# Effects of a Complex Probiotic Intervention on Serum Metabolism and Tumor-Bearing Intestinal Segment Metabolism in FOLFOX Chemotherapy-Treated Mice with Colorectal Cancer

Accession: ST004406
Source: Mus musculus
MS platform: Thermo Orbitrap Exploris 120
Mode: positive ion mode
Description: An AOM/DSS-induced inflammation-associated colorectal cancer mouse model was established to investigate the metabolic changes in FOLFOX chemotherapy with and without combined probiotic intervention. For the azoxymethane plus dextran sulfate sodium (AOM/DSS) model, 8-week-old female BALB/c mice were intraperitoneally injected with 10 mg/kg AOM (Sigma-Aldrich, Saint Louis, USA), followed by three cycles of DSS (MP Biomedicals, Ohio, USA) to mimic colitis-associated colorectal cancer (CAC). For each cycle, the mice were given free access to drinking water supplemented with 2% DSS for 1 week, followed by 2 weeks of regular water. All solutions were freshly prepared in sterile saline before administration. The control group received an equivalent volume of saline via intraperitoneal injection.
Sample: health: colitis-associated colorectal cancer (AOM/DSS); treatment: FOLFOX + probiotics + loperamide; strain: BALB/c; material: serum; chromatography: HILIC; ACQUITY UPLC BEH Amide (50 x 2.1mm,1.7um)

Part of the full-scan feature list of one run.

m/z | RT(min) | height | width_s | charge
1130.534 | 3.33 | 2.4e6 | 3 | -
1171.536 | 3.33 | 2.2e6 | 3 | 2
72.222 | 3.33 | 2.1e6 | 4 | -
96.332 | 3.33 | 2.1e6 | 3 | -
1183.515 | 3.33 | 2.0e6 | 3 | -
111.892 | 3.33 | 2.0e6 | 3 | -
75.558 | 3.33 | 1.8e6 | 4 | -
76.777 | 3.33 | 1.7e6 | 4 | -
584.982 | 3.33 | 1.5e6 | 3 | -
84.669 | 3.33 | 1.4e6 | 4 | -
105.443 | 3.33 | 1.3e6 | 5 | -
81.333 | 3.33 | 1.3e6 | 4 | -
85.889 | 3.33 | 1.3e6 | 3 | -
664.997 | 3.33 | 1.2e6 | 4 | -
747.003 | 3.33 | 1.2e6 | 4 | -
597.511 | 3.33 | 1.2e6 | 3 | -
625.984 | 3.33 | 1.1e6 | 3 | -
93.781 | 3.33 | 1.1e6 | 3 | -
80.002 | 3.33 | 1.0e6 | 3 | -
90.445 | 3.33 | 9.9e5 | 3 | -
89.113 | 3.33 | 9.1e5 | 3 | -
95.000 | 3.33 | 8.5e5 | 3 | -
121.004 | 3.33 | 8.4e5 | 3 | -
906.972 | 3.33 | 8.4e5 | 5 | -
99.556 | 3.33 | 7.3e5 | 3 | -
91.776 | 3.33 | 6.3e5 | 4 | -
76.833 | 3.33 | 6.0e5 | 3 | -
1167.990 | 3.33 | 5.4e5 | 3 | -
1166.472 | 3.34 | 1.3e6 | 5 | -
500.991 | 3.34 | 1.0e6 | 5 | -
135.003 | 3.34 | 7.4e5 | 9 | -
448.977 | 3.34 | 6.6e5 | 5 | -
543.982 | 3.34 | 5.8e5 | 4 | -
950.962 | 3.35 | 3.3e6 | 7 | -
1124.969 | 3.35 | 3.2e6 | 5 | -
516.986 | 3.35 | 3.0e6 | 7 | 1
1002.467 | 3.35 | 2.9e6 | 5 | -
104.988 | 3.35 | 2.2e6 | 7 | -
1125.473 | 3.35 | 2.0e6 | 5 | -
1043.468 | 3.35 | 1.9e6 | 5 | 2
838.961 | 3.35 | 1.8e6 | 5 | -
1084.472 | 3.35 | 1.8e6 | 5 | -
104.997 | 3.35 | 1.8e6 | 7 | -
1178.455 | 3.35 | 1.0e6 | 3 | -
554.999 | 3.35 | 9.7e5 | 5 | -
73.553 | 3.35 | 8.9e5 | 5 | -
82.664 | 3.35 | 7.3e5 | 4 | -
301.141 | 3.35 | 5.1e5 | 9 | -
87.332 | 3.35 | 5.1e5 | 3 | -
498.468 | 3.36 | 3.1e6 | 6 | 2
674.455 | 3.36 | 3.1e6 | 6 | 2
742.967 | 3.36 | 3.0e6 | 7 | -
592.452 | 3.36 | 2.7e6 | 4 | -
144.985 | 3.36 | 2.6e6 | 9 | -
1025.926 | 3.36 | 2.6e6 | 3 | -
891.443 | 3.36 | 2.6e6 | 3 | -
551.450 | 3.36 | 2.6e6 | 4 | 2
850.442 | 3.36 | 2.5e6 | 3 | -
768.439 | 3.36 | 2.2e6 | 3 | -
1107.929 | 3.36 | 2.0e6 | 3 | -
1014.447 | 3.36 | 1.8e6 | 3 | -
1160.913 | 3.36 | 1.7e6 | 3 | -
1055.951 | 3.36 | 1.5e6 | 3 | -
944.425 | 3.36 | 1.4e6 | 3 | -
1026.428 | 3.36 | 1.3e6 | 3 | -
824.970 | 3.36 | 1.3e6 | 6 | -
80.771 | 3.36 | 9.9e5 | 3 | -
1096.951 | 3.36 | 9.2e5 | 5 | -
89.883 | 3.36 | 8.7e5 | 5 | -
271.973 | 3.36 | 6.2e5 | 7 | -
74.884 | 3.36 | 5.2e5 | 5 | -
187.010 | 3.36 | 3.9e5 | 4 | -
574.910 | 3.37 | 3.4e6 | 3 | -
704.950 | 3.37 | 3.3e6 | 5 | -
902.923 | 3.37 | 3.3e6 | 3 | 2
914.903 | 3.37 | 3.1e6 | 3 | -
943.924 | 3.37 | 3.1e6 | 3 | -
468.946 | 3.37 | 3.1e6 | 4 | -
984.926 | 3.37 | 2.9e6 | 3 | -
996.906 | 3.37 | 2.8e6 | 3 | -
540.947 | 3.37 | 2.8e6 | 4 | -
727.437 | 3.37 | 2.7e6 | 3 | 2
1078.909 | 3.37 | 2.6e6 | 3 | -
810.914 | 3.37 | 2.5e6 | 4 | 1
510.449 | 3.37 | 2.3e6 | 3 | -
686.436 | 3.37 | 2.1e6 | 3 | -
873.901 | 3.37 | 2.0e6 | 3 | 1
1037.908 | 3.37 | 1.9e6 | 3 | -
645.434 | 3.37 | 1.9e6 | 3 | -
739.418 | 3.37 | 1.8e6 | 3 | -
955.905 | 3.37 | 1.8e6 | 3 | -
974.923 | 3.37 | 1.8e6 | 5 | -
803.879 | 3.37 | 1.8e6 | 3 | -
821.421 | 3.37 | 1.7e6 | 3 | -
885.882 | 3.37 | 1.7e6 | 3 | -
604.433 | 3.37 | 1.6e6 | 3 | -
862.423 | 3.37 | 1.5e6 | 3 | -
780.419 | 3.37 | 1.4e6 | 3 | -
952.941 | 3.37 | 1.3e6 | 3 | -
766.929 | 3.37 | 1.2e6 | 5 | -
788.933 | 3.37 | 1.0e6 | 3 | -
870.938 | 3.37 | 1.0e6 | 7 | -
1102.870 | 3.37 | 9.8e5 | 3 | -
563.431 | 3.37 | 9.6e5 | 3 | -
522.429 | 3.37 | 9.6e5 | 3 | -
71.660 | 3.37 | 9.5e5 | 5 | -
892.921 | 3.37 | 9.4e5 | 4 | -
706.930 | 3.37 | 8.8e5 | 3 | -
872.921 | 3.37 | 5.0e5 | 3 | -
728.912 | 3.38 | 3.3e6 | 3 | 1
462.031 | 3.38 | 2.9e6 | 2 | -
492.907 | 3.38 | 2.9e6 | 3 | -
627.892 | 3.38 | 2.8e6 | 3 | -
533.908 | 3.38 | 2.8e6 | 3 | -
544.033 | 3.38 | 2.6e6 | 2 | -
646.911 | 3.38 | 2.6e6 | 4 | -
709.895 | 3.38 | 2.5e6 | 3 | -
684.925 | 3.38 | 2.2e6 | 4 | -
545.889 | 3.38 | 2.1e6 | 3 | -
774.858 | 3.38 | 1.9e6 | 2 | -
844.881 | 3.38 | 1.8e6 | 3 | -
680.874 | 3.38 | 1.5e6 | 3 | -
458.945 | 3.38 | 1.5e6 | 5 | -
698.416 | 3.38 | 1.4e6 | 3 | -
856.861 | 3.38 | 1.4e6 | 3 | -
380.027 | 3.38 | 1.4e6 | 3 | -
639.873 | 3.38 | 1.3e6 | 3 | -
463.886 | 3.38 | 1.3e6 | 3 | -
376.942 | 3.38 | 1.2e6 | 5 | -
762.877 | 3.38 | 1.2e6 | 3 | -
651.853 | 3.38 | 1.2e6 | 3 | -
812.895 | 3.38 | 1.1e6 | 3 | -
564.909 | 3.38 | 1.1e6 | 4 | -
598.871 | 3.38 | 1.1e6 | 3 | -
730.893 | 3.38 | 1.0e6 | 3 | -
624.929 | 3.38 | 1.0e6 | 3 | -
481.428 | 3.38 | 9.7e5 | 3 | -
616.413 | 3.38 | 9.2e5 | 3 | -
663.834 | 3.38 | 9.1e5 | 3 | -
792.891 | 3.38 | 8.9e5 | 3 | -
894.900 | 3.38 | 8.1e5 | 3 | -
518.965 | 3.38 | 7.8e5 | 7 | -
976.902 | 3.38 | 7.6e5 | 3 | -
648.890 | 3.38 | 7.3e5 | 5 | -
834.877 | 3.38 | 6.7e5 | 3 | -
708.883 | 3.38 | 6.6e5 | 3 | -
790.886 | 3.38 | 5.3e5 | 3 | -
504.053 | 3.39 | 2.4e6 | 3 | -
321.986 | 3.39 | 2.3e6 | 3 | -
692.855 | 3.39 | 1.6e6 | 3 | -
216.022 | 3.39 | 1.5e6 | 3 | -
210.956 | 3.39 | 1.5e6 | 6 | -
610.852 | 3.39 | 1.3e6 | 5 | -
557.870 | 3.39 | 1.1e6 | 3 | -
451.906 | 3.39 | 1.1e6 | 3 | -
626.883 | 3.39 | 1.0e6 | 4 | -
516.868 | 3.39 | 8.2e5 | 3 | -
752.876 | 3.39 | 8.0e5 | 3 | -
279.975 | 3.39 | 6.5e5 | 3 | -
482.906 | 3.39 | 5.5e5 | 3 | -
898.858 | 3.39 | 4.5e5 | 3 | -
404.001 | 3.40 | 2.4e6 | 2 | -
528.014 | 3.40 | 2.4e6 | 3 | -
298.036 | 3.40 | 2.2e6 | 2 | -
551.975 | 3.40 | 2.1e6 | 2 | -
610.017 | 3.40 | 1.8e6 | 3 | -
469.972 | 3.40 | 1.7e6 | 3 | -
633.979 | 3.40 | 1.5e6 | 2 | -
657.940 | 3.40 | 6.5e5 | 2 | -
128.958 | 3.40 | 6.1e5 | 7 | -
155.056 | 3.40 | 5.8e5 | 3 | -
321.997 | 3.42 | 2.9e6 | 3 | -
90.055 | 3.42 | 2.5e6 | 4 | -
282.005 | 3.42 | 2.4e6 | 3 | -
387.969 | 3.42 | 2.4e6 | 3 | -
133.074 | 3.42 | 1.3e6 | 3 | -
544.881 | 3.42 | 1.2e6 | 5 | -
493.933 | 3.42 | 1.0e6 | 3 | -
427.964 | 3.42 | 7.8e5 | 2 | -
575.937 | 3.42 | 6.7e5 | 3 | -
541.819 | 3.42 | 6.3e5 | 3 | -
954.686 | 3.42 | 5.6e5 | 5 | -
471.951 | 3.42 | 4.5e5 | 2 | -
932.703 | 3.42 | 4.4e5 | 3 | -
344.984 | 3.42 | 4.3e5 | 7 | -
650.874 | 3.42 | 3.3e5 | 3 | -
732.876 | 3.42 | 3.1e5 | 3 | -
605.792 | 3.42 | 2.7e5 | 3 | -
650.841 | 3.42 | 2.5e5 | 5 | -
385.940 | 3.42 | 2.2e5 | 5 | -
170.032 | 3.43 | 1.6e6 | 3 | -
462.877 | 3.43 | 1.4e6 | 6 | -
528.849 | 3.43 | 1.3e6 | 7 | -
400.903 | 3.43 | 9.7e5 | 5 | -
318.900 | 3.43 | 9.5e5 | 4 | -
265.111 | 3.43 | 8.1e5 | 9 | -
128.949 | 3.43 | 4.9e5 | 3 | -
590.850 | 3.43 | 4.7e5 | 5 | -
506.868 | 3.43 | 4.3e5 | 5 | -
718.798 | 3.43 | 3.6e5 | 4 | -
462.903 | 3.43 | 3.2e5 | 3 | -
484.885 | 3.43 | 3.1e5 | 4 | -
672.852 | 3.43 | 2.8e5 | 3 | -
296.918 | 3.43 | 2.6e5 | 4 | -
740.779 | 3.43 | 2.6e5 | 4 | -
656.802 | 3.43 | 2.3e5 | 3 | -
208.938 | 3.43 | 2.3e5 | 4 | -
505.892 | 3.43 | 2.1e5 | 3 | -
544.906 | 3.43 | 1.6e5 | 2 | -
904.795 | 3.43 | 1.5e5 | 5 | -
667.793 | 3.43 | 1.5e5 | 3 | -
446.846 | 3.44 | 3.1e6 | 7 | 1
402.882 | 3.44 | 8.7e5 | 5 | -
486.864 | 3.44 | 6.5e5 | 5 | -
634.814 | 3.44 | 5.1e5 | 5 | -
144.927 | 3.44 | 4.7e5 | 8 | -
125.021 | 3.44 | 4.0e5 | 3 | -
760.793 | 3.44 | 3.8e5 | 4 | -
696.816 | 3.44 | 2.9e5 | 4 | -
464.882 | 3.44 | 2.9e5 | 4 | -
780.801 | 3.44 | 2.8e5 | 4 | -
758.813 | 3.44 | 2.3e5 | 3 | -
802.780 | 3.44 | 1.9e5 | 4 | -
910.723 | 3.44 | 1.9e5 | 4 | -
948.766 | 3.44 | 1.7e5 | 3 | -
855.766 | 3.44 | 1.6e5 | 3 | -
217.105 | 3.44 | 1.1e5 | 7 | -
176.128 | 3.45 | 1.3e6 | 3 | -
424.864 | 3.45 | 1.3e6 | 5 | -
486.839 | 3.45 | 1.3e6 | 5 | -
552.810 | 3.45 | 1.1e6 | 5 | -
676.811 | 3.45 | 1.1e6 | 4 | -
570.846 | 3.45 | 9.4e5 | 5 | 1
323.217 | 3.45 | 9.3e5 | 3 | -
508.846 | 3.45 | 9.0e5 | 5 | 1
592.829 | 3.45 | 8.9e5 | 4 | 1
530.828 | 3.45 | 8.7e5 | 5 | -
654.829 | 3.45 | 8.3e5 | 5 | -
698.795 | 3.45 | 8.0e5 | 4 | 1
614.811 | 3.45 | 7.4e5 | 4 | 1
163.110 | 3.45 | 7.3e5 | 3 | -
782.775 | 3.45 | 6.7e5 | 4 | 1
568.842 | 3.45 | 5.8e5 | 5 | -
822.792 | 3.45 | 5.8e5 | 4 | 1
636.793 | 3.45 | 5.4e5 | 5 | 1
738.811 | 3.45 | 5.2e5 | 3 | 1
632.847 | 3.45 | 4.3e5 | 4 | -
716.829 | 3.45 | 4.3e5 | 3 | 1
990.759 | 3.45 | 4.1e5 | 4 | 1
658.774 | 3.45 | 4.0e5 | 5 | -
804.758 | 3.45 | 3.7e5 | 5 | -
720.775 | 3.45 | 3.7e5 | 5 | -
800.810 | 3.45 | 3.7e5 | 5 | 1
266.097 | 3.45 | 3.6e5 | 3 | -
968.778 | 3.45 | 3.5e5 | 3 | -
359.888 | 3.45 | 3.5e5 | 6 | -
844.775 | 3.45 | 2.9e5 | 4 | -
1074.742 | 3.45 | 2.8e5 | 4 | -
1052.760 | 3.45 | 2.8e5 | 4 | 1
674.835 | 3.45 | 2.6e5 | 4 | -
592.803 | 3.45 | 2.6e5 | 5 | -
1136.742 | 3.45 | 2.6e5 | 3 | 1
247.140 | 3.45 | 2.5e5 | 6 | -
864.785 | 3.45 | 2.4e5 | 3 | -
548.865 | 3.45 | 2.4e5 | 5 | -
826.738 | 3.45 | 2.4e5 | 3 | -
749.802 | 3.45 | 2.3e5 | 3 | -
252.928 | 3.45 | 2.2e5 | 6 | -
833.785 | 3.45 | 2.1e5 | 4 | -
764.738 | 3.45 | 2.0e5 | 3 | -
950.741 | 3.45 | 2.0e5 | 3 | -
875.775 | 3.45 | 1.9e5 | 3 | -
959.757 | 3.45 | 1.9e5 | 4 | -
1032.748 | 3.45 | 1.8e5 | 3 | -
811.803 | 3.45 | 1.8e5 | 3 | -
736.832 | 3.45 | 1.7e5 | 3 | -
1096.721 | 3.45 | 1.7e5 | 3 | -
866.758 | 3.45 | 1.7e5 | 3 | -
791.793 | 3.45 | 1.6e5 | 3 | -
895.786 | 3.45 | 1.6e5 | 3 | -
526.883 | 3.45 | 1.6e5 | 4 | -
769.811 | 3.45 | 1.6e5 | 3 | -
729.792 | 3.45 | 1.6e5 | 3 | -
742.757 | 3.45 | 1.6e5 | 3 | -
979.766 | 3.45 | 1.5e5 | 3 | -
1034.721 | 3.45 | 1.3e5 | 3 | -
926.782 | 3.45 | 1.3e5 | 4 | -
1001.751 | 3.45 | 1.3e5 | 3 | -
823.295 | 3.45 | 1.2e5 | 3 | 2
160.133 | 3.45 | 1.2e5 | 6 | -
1043.739 | 3.45 | 1.2e5 | 3 | -
1118.703 | 3.45 | 1.1e5 | 3 | -
1134.765 | 3.45 | 1.1e5 | 3 | -
261.131 | 3.45 | 1.0e5 | 5 | -
1054.732 | 3.45 | 9.7e4 | 3 | -
870.704 | 3.45 | 9.6e4 | 3 | -
314.903 | 3.45 | 7.6e4 | 3 | -
103.039 | 3.46 | 6.8e5 | 4 | -
906.774 | 3.46 | 6.2e5 | 4 | 1
262.981 | 3.46 | 5.8e5 | 9 | -
102.091 | 3.46 | 4.7e5 | 5 | -
319.895 | 3.46 | 4.4e5 | 8 | -
928.756 | 3.46 | 4.1e5 | 5 | -
884.792 | 3.46 | 3.8e5 | 3 | 1
118.061 | 3.46 | 3.5e5 | 6 | -
358.892 | 3.46 | 2.6e5 | 4 | -
1012.740 | 3.46 | 2.5e5 | 3 | -
425.859 | 3.46 | 2.5e5 | 6 | -
1158.724 | 3.46 | 1.8e5 | 3 | -
465.852 | 3.46 | 1.7e5 | 5 | -
707.812 | 3.46 | 1.7e5 | 3 | -
937.775 | 3.46 | 1.6e5 | 3 | -
531.824 | 3.46 | 1.4e5 | 5 | -
853.794 | 3.46 | 1.4e5 | 3 | -
507.863 | 3.46 | 1.3e5 | 4 | -
966.798 | 3.46 | 1.3e5 | 3 | -
441.890 | 3.46 | 1.2e5 | 6 | -
1180.704 | 3.46 | 8.5e4 | 3 | -
368.946 | 3.46 | 7.2e4 | 4 | -
438.859 | 3.46 | 6.6e4 | 5 | -
203.139 | 3.47 | 3.1e5 | 3 | -
290.884 | 3.47 | 1.5e5 | 12 | -
356.856 | 3.47 | 1.3e5 | 11 | -
1050.780 | 3.47 | 9.7e4 | 3 | -
876.276 | 3.47 | 8.3e4 | 3 | -
547.855 | 3.47 | 6.6e4 | 3 | -
342.191 | 3.48 | 2.5e5 | 6 | -
396.848 | 3.48 | 8.3e4 | 5 | -
180.102 | 3.48 | 7.6e4 | 14 | -
391.284 | 3.48 | 6.5e4 | 16 | -
344.207 | 3.49 | 3.9e5 | 4 | -
126.103 | 3.49 | 3.5e5 | 12 | -
233.113 | 3.49 | 1.4e5 | 3 | -
204.134 | 3.49 | 1.1e5 | 9 | -
198.124 | 3.49 | 9.8e4 | 15 | -
206.117 | 3.49 | 7.5e4 | 3 | -
330.191 | 3.50 | 1.6e6 | 3 | 1
288.075 | 3.50 | 1.6e6 | 2 | -
99.055 | 3.50 | 1.4e6 | 7 | 1
310.056 | 3.50 | 1.0e6 | 3 | -
332.038 | 3.50 | 6.8e5 | 3 | -
120.102 | 3.50 | 6.1e5 | 14 | -
270.064 | 3.50 | 4.1e5 | 3 | -
76.076 | 3.50 | 4.1e5 | 13 | -
85.132 | 3.50 | 2.9e5 | 12 | -
125.082 | 3.50 | 1.8e5 | 19 | -
170.033 | 3.50 | 1.4e5 | 6 | -
126.022 | 3.50 | 1.3e5 | 4 | -
132.070 | 3.50 | 1.0e5 | 7 | -
153.063 | 3.50 | 9.3e4 | 9 | -
266.115 | 3.50 | 5.8e4 | 5 | -
130.097 | 3.52 | 1.3e6 | 15 | 1
255.097 | 3.52 | 9.4e5 | 8 | 1
123.055 | 3.52 | 5.2e5 | 8 | -
111.055 | 3.52 | 3.8e5 | 15 | -
204.123 | 3.52 | 3.4e5 | 17 | -
127.098 | 3.52 | 2.0e5 | 14 | -
132.083 | 3.52 | 1.6e5 | 6 | -
160.097 | 3.52 | 1.5e5 | 15 | -
75.055 | 3.52 | 1.2e5 | 10 | -
186.149 | 3.52 | 9.9e4 | 8 | -
203.053 | 3.52 | 6.2e4 | 8 | -
365.105 | 3.53 | 8.8e5 | 3 | -
175.108 | 3.53 | 4.9e5 | 9 | 1
197.090 | 3.53 | 2.2e5 | 6 | -
261.144 | 3.53 | 1.6e5 | 7 | -
199.119 | 3.53 | 1.2e5 | 5 | -
71.060 | 3.53 | 1.0e5 | 8 | -
134.081 | 3.53 | 8.1e4 | 8 | -
259.092 | 3.53 | 6.9e4 | 8 | -
158.165 | 3.53 | 5.9e4 | 15 | -
332.207 | 3.54 | 5.1e5 | 3 | -
70.065 | 3.54 | 4.2e5 | 7 | -
386.217 | 3.54 | 1.6e5 | 4 | -
340.175 | 3.54 | 1.5e5 | 4 | -
143.082 | 3.54 | 1.1e5 | 11 | -
188.128 | 3.54 | 1.1e5 | 11 | -
246.133 | 3.54 | 7.8e4 | 15 | -
124.087 | 3.54 | 6.1e4 | 14 | -
367.143 | 3.56 | 7.9e5 | 3 | 1
362.217 | 3.56 | 3.1e5 | 2 | -
246.079 | 3.56 | 1.6e5 | 2 | -
156.102 | 3.56 | 1.5e5 | 3 | -
143.118 | 3.56 | 1.5e5 | 7 | -
145.108 | 3.56 | 1.2e5 | 13 | -
85.076 | 3.56 | 8.6e4 | 15 | -
153.088 | 3.56 | 6.2e4 | 13 | -
190.144 | 3.57 | 8.2e5 | 4 | 1
256.094 | 3.57 | 8.1e5 | 9 | 1
281.149 | 3.57 | 3.5e5 | 3 | -
181.028 | 3.57 | 1.9e5 | 40 | -
81.045 | 3.57 | 1.1e5 | 15 | -
176.103 | 3.57 | 1.1e5 | 11 | -
143.093 | 3.57 | 9.0e4 | 12 | -
173.071 | 3.57 | 7.5e4 | 15 | -
132.066 | 3.58 | 1.7e5 | 15 | -
250.178 | 3.58 | 1.7e5 | 15 | -
114.055 | 3.58 | 1.4e5 | 13 | -
429.210 | 3.58 | 1.2e5 | 15 | -
188.082 | 3.58 | 1.2e5 | 15 | -
